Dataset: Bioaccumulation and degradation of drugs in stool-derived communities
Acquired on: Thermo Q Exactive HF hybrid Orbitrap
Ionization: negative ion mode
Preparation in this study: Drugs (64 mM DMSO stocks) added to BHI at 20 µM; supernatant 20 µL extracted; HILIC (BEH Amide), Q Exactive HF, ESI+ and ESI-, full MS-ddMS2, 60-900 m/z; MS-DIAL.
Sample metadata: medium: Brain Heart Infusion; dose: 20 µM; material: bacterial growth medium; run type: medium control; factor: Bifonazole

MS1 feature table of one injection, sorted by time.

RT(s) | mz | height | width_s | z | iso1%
124 | 79.956 | 1.3e5 | 3 | - | -
124 | 324.791 | 1.3e5 | 2 | - | -
125 | 373.069 | 1.4e6 | 3 | 1 | 12
125 | 467.080 | 9.9e5 | 2 | 1 | 19
125 | 165.076 | 6.6e5 | 3 | - | -
125 | 322.072 | 6.5e5 | 3 | 1 | 12
125 | 412.209 | 4.5e5 | 3 | 1 | 20
125 | 295.053 | 3.9e5 | 3 | - | -
125 | 306.157 | 3.9e5 | 3 | - | -
125 | 211.082 | 2.8e5 | 3 | - | -
125 | 352.163 | 2.4e5 | 3 | - | -
125 | 268.032 | 2.1e5 | 5 | - | -
125 | 125.024 | 1.6e5 | 3 | - | -
125 | 519.159 | 1.0e6 | 3 | 1 | 24
125 | 267.092 | 9.3e5 | 2 | 1 | 13
125 | 240.099 | 4.0e5 | 2 | - | -
125 | 421.137 | 3.2e5 | 2 | 1 | 20
125 | 358.083 | 1.7e5 | 3 | - | -
125 | 215.086 | 1.7e5 | 4 | - | -
125 | 297.049 | 1.5e5 | 3 | - | -
125 | 332.114 | 1.5e5 | 2 | - | -
125 | 201.053 | 1.4e5 | 4 | - | -
125 | 313.098 | 1.4e5 | 3 | - | -
125 | 173.056 | 1.2e6 | 3 | 1 | 7
125 | 316.167 | 1.1e6 | 2 | 1 | 19
125 | 144.029 | 1.1e6 | 2 | - | -
125 | 634.325 | 7.1e5 | 4 | 1 | 40
125 | 143.045 | 3.4e5 | 3 | - | -
125 | 537.239 | 3.0e5 | 2 | - | -
125 | 391.149 | 2.4e5 | 3 | - | -
125 | 364.201 | 2.3e5 | 3 | - | -
125 | 145.991 | 1.8e5 | 4 | - | -
125 | 487.187 | 1.7e5 | 3 | - | -
125 | 588.308 | 1.7e5 | 2 | - | -
126 | 442.217 | 4.0e5 | 3 | 1 | 21
126 | 404.113 | 2.9e5 | 3 | - | -
126 | 341.228 | 2.4e5 | 9 | - | -
126 | 539.267 | 2.3e5 | 2 | - | -
126 | 763.372 | 2.0e5 | 2 | - | -
126 | 413.277 | 1.7e5 | 5 | - | -
126 | 359.107 | 1.6e5 | 4 | - | -
126 | 685.360 | 1.5e5 | 2 | - | -
126 | 191.002 | 1.5e5 | 3 | - | -
126 | 509.237 | 4.9e5 | 2 | - | -
126 | 375.121 | 2.2e5 | 3 | - | -
126 | 527.157 | 1.7e5 | 2 | - | -
127 | 245.114 | 9.6e5 | 4 | 1 | 10
127 | 441.236 | 9.2e5 | 3 | 1 | 26
127 | 211.028 | 3.2e5 | 19 | - | -
127 | 493.188 | 3.0e5 | 2 | - | -
127 | 454.232 | 1.8e5 | 3 | - | -
127 | 498.258 | 1.7e5 | 3 | - | -
127 | 303.050 | 1.4e5 | 3 | - | -
127 | 188.035 | 1.4e5 | 2 | - | -
127 | 68.995 | 8.3e5 | 7 | - | -
127 | 259.130 | 8.2e5 | 7 | 1 | 12
127 | 261.055 | 8.1e5 | 3 | 1 | 8
127 | 234.101 | 6.7e5 | 3 | - | -
127 | 61.987 | 6.2e5 | 4 | - | -
127 | 334.118 | 4.9e5 | 3 | - | -
127 | 153.066 | 4.5e5 | 2 | - | -
127 | 246.098 | 3.6e5 | 3 | - | -
127 | 100.003 | 2.7e5 | 4 | - | -
127 | 264.076 | 2.6e5 | 2 | - | -
127 | 299.144 | 2.5e5 | 3 | - | -
127 | 281.125 | 2.4e5 | 2 | - | -
127 | 429.218 | 2.3e5 | 4 | 1 | 24
127 | 443.179 | 2.1e5 | 3 | - | -
127 | 125.035 | 1.7e5 | 3 | - | -
127 | 477.212 | 1.5e5 | 3 | - | -
127 | 309.121 | 1.5e5 | 2 | - | -
127 | 285.157 | 1.4e5 | 2 | - | -
128 | 139.984 | 1.2e6 | 2 | - | -
128 | 378.143 | 5.2e5 | 3 | 1 | 16
128 | 358.181 | 4.4e5 | 6 | 1 | 20
128 | 264.088 | 3.6e5 | 3 | 1 | 18
128 | 671.306 | 3.3e5 | 4 | 1 | 43
128 | 203.067 | 3.1e5 | 6 | - | -
128 | 412.134 | 2.6e5 | 3 | - | -
128 | 348.193 | 2.6e5 | 2 | - | -
128 | 392.220 | 2.2e5 | 4 | - | -
128 | 385.246 | 2.1e5 | 3 | - | -
128 | 361.137 | 2.1e5 | 3 | - | -
128 | 468.246 | 1.7e5 | 3 | - | -
128 | 587.330 | 1.6e5 | 2 | - | -
128 | 692.400 | 1.5e5 | 2 | - | -
128 | 264.055 | 1.4e5 | 4 | - | -
128 | 681.346 | 1.4e5 | 2 | - | -
128 | 314.184 | 1.1e6 | 3 | 1 | 15
128 | 342.167 | 1.1e6 | 3 | 1 | 14
128 | 219.008 | 5.2e5 | 3 | - | -
128 | 214.072 | 3.1e5 | 6 | - | -
128 | 440.201 | 2.0e5 | 3 | 1 | 32
128 | 415.220 | 1.6e5 | 4 | - | -
128 | 582.279 | 1.3e5 | 2 | - | -
128 | 295.112 | 7.7e5 | 3 | 1 | 15
128 | 526.234 | 3.5e5 | 3 | - | -
128 | 322.131 | 2.9e5 | 2 | 1 | 28
128 | 368.136 | 1.7e5 | 2 | - | -
128 | 362.209 | 1.3e5 | 2 | - | -
